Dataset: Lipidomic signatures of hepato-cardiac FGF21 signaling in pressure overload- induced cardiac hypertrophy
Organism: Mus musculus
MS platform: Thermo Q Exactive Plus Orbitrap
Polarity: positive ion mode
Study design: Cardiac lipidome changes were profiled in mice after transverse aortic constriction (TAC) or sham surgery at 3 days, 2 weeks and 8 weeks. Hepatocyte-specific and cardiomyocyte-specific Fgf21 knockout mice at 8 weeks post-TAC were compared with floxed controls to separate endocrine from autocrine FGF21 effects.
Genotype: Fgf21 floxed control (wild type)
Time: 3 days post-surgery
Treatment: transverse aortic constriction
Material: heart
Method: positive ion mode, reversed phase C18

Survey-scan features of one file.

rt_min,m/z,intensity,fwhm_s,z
11.30,866.6435,7.6e4,9,-
11.30,542.6331,7.1e4,7,2
11.30,723.1769,6.9e4,12,3
11.30,779.1118,6.8e4,8,-
11.32,797.5928,4.3e5,23,1
11.32,804.6260,3.6e5,23,-
11.32,576.5712,2.4e5,16,1
11.32,214.2275,1.3e5,247,-
11.32,805.5535,1.0e5,16,-
11.32,716.5956,8.4e4,41,-
11.32,775.6301,8.1e4,22,-
11.33,790.5738,6.4e5,21,1
11.35,849.6034,7.0e4,15,-
11.36,808.5854,3.9e5,17,1
11.36,195.1225,1.7e5,35,-
11.36,795.6069,1.0e5,35,-
11.36,748.5479,7.3e4,17,-
11.38,798.6359,1.2e5,35,-
11.38,830.6742,7.7e4,20,-
11.41,372.2222,8.8e4,240,-
11.41,732.5913,8.0e4,28,-
11.43,724.6090,1.5e5,16,1
11.44,820.6532,1.0e6,19,1
11.44,704.5596,5.6e5,21,1
11.44,783.1014,7.8e4,10,2
11.44,895.7102,7.2e4,14,-
11.45,806.6362,1.4e5,22,-
11.45,721.5074,8.3e4,24,-
11.45,805.5931,7.1e4,18,-
11.45,211.1933,6.8e4,20,-
11.47,195.1225,1.4e5,8,-
11.49,869.5597,1.5e5,12,1
11.49,799.6394,6.8e4,34,-
11.50,634.5407,3.5e5,10,1
11.50,639.4962,7.7e4,7,-
11.51,852.5701,9.1e4,11,1
11.53,820.5848,6.8e5,13,1
11.54,866.6542,1.6e5,15,-
11.54,842.5665,7.2e4,9,-
11.56,225.2089,8.6e4,24,-
11.56,798.0892,7.5e4,11,-
11.57,786.5851,1.7e5,8,1
11.59,838.6536,7.2e4,5,-
11.60,768.5777,1.8e5,10,1
11.60,316.2113,8.4e4,86,-
11.62,1490.1498,9.7e4,12,1
11.65,750.5412,7.3e5,10,1
11.65,195.1224,1.5e5,12,-
11.65,876.6470,1.1e5,16,1
11.65,665.5118,7.3e4,8,-
11.66,815.6607,1.1e5,11,-
11.66,587.5391,7.9e4,12,-
11.68,833.6499,8.0e5,14,1
11.68,180.1380,1.4e5,85,-
11.68,688.5879,7.4e4,11,-
11.69,754.5750,1.8e6,14,1
11.69,184.0730,1.2e6,6,-
11.69,758.6059,2.4e5,15,-
11.69,921.7247,1.6e5,30,-
11.69,1456.1068,1.1e5,10,1
11.69,677.7160,1.0e5,13,-
11.69,772.5226,8.8e4,12,-
11.71,660.5559,7.8e5,15,1
11.71,849.6207,8.9e4,17,-
11.71,677.4650,8.0e4,17,2
11.72,832.6521,3.6e5,26,-
11.72,914.6621,1.1e5,12,-
11.72,829.6795,7.3e4,11,-
11.72,677.2142,7.3e4,8,-
11.73,850.6307,7.2e5,16,1
11.73,742.6111,3.4e5,20,1
11.73,858.0940,1.4e5,14,2
11.73,172.1523,8.1e4,234,-
11.75,758.5696,9.1e5,15,1
11.75,572.3991,1.7e5,12,3
11.75,195.1223,1.4e5,5,-
11.76,807.6322,1.1e6,19,-
11.76,847.6529,1.4e5,16,-
11.76,573.0680,1.0e5,10,-
11.76,905.6927,9.2e4,21,-
11.76,809.1149,8.6e4,18,2
11.78,184.0730,1.4e6,5,1
11.78,786.6420,1.1e6,12,1
11.78,808.5705,8.1e4,12,-
11.78,892.5406,8.0e4,21,-
11.79,780.5919,1.6e6,13,1
11.79,826.6302,5.1e5,17,1
11.79,802.5700,9.6e4,17,1
11.79,817.0750,8.6e4,17,2
11.79,1202.9205,8.2e4,8,-
11.80,848.6747,3.1e5,29,1
11.80,827.5748,2.5e5,33,-
11.80,1204.3989,1.1e5,10,2
11.80,823.6070,1.0e5,18,-
11.80,799.6053,1.0e5,18,2
11.80,850.6110,7.4e4,13,-
11.82,808.6356,5.3e5,19,1
11.82,551.6313,1.2e5,16,-
11.82,197.2778,1.1e5,15,-
11.82,808.0894,8.0e4,17,-
11.82,458.3471,7.7e4,86,-
11.82,1211.3794,7.1e4,12,-
11.82,602.5862,6.9e4,15,-
11.83,195.1223,1.6e5,8,-
11.83,1203.4221,1.0e5,13,-
11.85,790.5731,1.3e6,13,1
11.85,812.5549,1.3e5,14,1
11.85,828.5737,7.9e4,15,-
11.86,734.6057,2.6e5,17,1
11.86,813.6025,8.8e4,16,-
11.88,550.6277,2.8e5,16,-
11.88,891.5375,9.4e4,32,-
11.89,826.5710,5.5e5,32,-
11.89,811.0964,2.6e5,19,-
11.89,878.5854,1.8e5,42,-
11.92,922.7300,8.9e4,29,-
11.93,879.5882,9.8e4,40,-
11.94,566.5503,1.7e6,11,1
11.94,686.5716,6.3e5,14,1
11.94,799.5906,8.0e4,9,-
11.96,548.5397,1.0e6,11,1
11.96,818.5649,2.5e5,13,1
11.96,653.6554,1.4e5,9,1
11.96,610.5879,1.1e5,9,-
11.96,564.1333,8.0e4,16,2
11.97,770.5705,4.6e5,11,1
11.97,588.5321,2.2e5,10,1
11.97,624.6036,1.2e5,9,-
11.97,667.6706,1.1e5,11,1
11.97,724.5645,6.8e4,17,-
11.99,846.5998,1.8e5,13,1
11.99,752.1771,1.5e5,18,-
11.99,691.5273,1.0e5,11,-
12.00,564.3840,1.0e5,17,-
12.03,895.5757,2.4e5,31,-
12.03,752.5113,1.1e5,18,-
12.03,751.8432,1.1e5,23,1
12.04,842.5666,3.8e5,14,1
12.05,864.5492,7.2e4,12,-
12.07,868.5570,9.1e4,24,-
12.09,896.5795,1.1e5,26,-
12.12,610.5410,9.1e5,10,1
12.15,615.4963,5.8e5,9,1
12.15,631.4701,1.6e5,9,1
12.16,638.5723,1.1e5,13,1
12.17,839.6352,1.1e6,19,-
12.17,860.6139,1.6e5,18,1
12.17,195.1226,1.6e5,5,-
12.20,866.6541,1.4e5,25,-
12.24,730.5755,1.1e6,15,1
12.24,864.6477,8.2e5,25,1
12.25,764.5196,1.0e5,14,-
12.26,742.5365,3.2e5,15,1
12.26,872.6852,1.7e5,33,1
12.26,195.1226,1.4e5,16,-
12.28,836.6142,7.8e5,49,-
12.29,804.5905,2.7e5,14,1
12.29,852.5877,7.5e4,34,1
12.34,837.6178,3.7e5,44,-
12.35,798.6376,1.2e5,31,1
12.37,921.5920,7.3e4,30,-
12.38,800.5568,1.9e5,16,1
12.40,778.5757,1.2e6,15,1
12.44,641.5121,1.9e6,10,1
12.44,657.4858,4.4e5,11,1
12.44,664.5877,3.1e5,11,1
12.44,678.6034,1.7e5,11,1
12.44,339.2889,1.3e5,13,-
12.44,720.6503,1.1e5,12,1
12.44,793.5942,7.1e4,25,-
12.46,337.2731,1.3e5,12,-
12.46,601.5194,1.2e5,10,1
12.46,619.5300,1.0e5,11,-
12.46,1233.0716,7.2e4,7,1
12.48,773.6539,2.0e6,18,1
12.48,693.6872,3.9e5,11,1
12.48,756.6355,3.4e5,12,1
12.48,795.6354,2.5e5,17,1
12.48,651.6401,1.4e5,11,1
12.48,738.6244,9.3e4,11,-
12.48,665.6557,7.2e4,10,-
12.48,408.2590,6.8e4,66,-
12.50,614.5487,1.2e6,11,1
12.50,650.6198,7.8e5,11,1
12.50,679.6715,5.0e5,11,1
12.50,778.6168,3.1e5,11,1
12.50,630.5225,9.7e4,11,1
12.51,636.6040,5.9e5,11,1
12.51,178.1225,2.2e5,290,-
12.51,783.6360,1.4e5,18,-
12.51,618.5822,8.3e4,13,-
12.51,876.6473,7.1e4,17,-
12.52,754.5753,5.9e5,16,1
12.54,761.6538,1.1e6,17,1
12.54,808.5860,4.2e5,15,1
12.55,784.6397,7.8e4,15,-
12.59,195.1226,1.5e5,14,-
12.60,352.2325,1.0e5,74,-
12.62,749.5794,1.9e5,15,-
12.62,716.5595,8.7e4,16,-
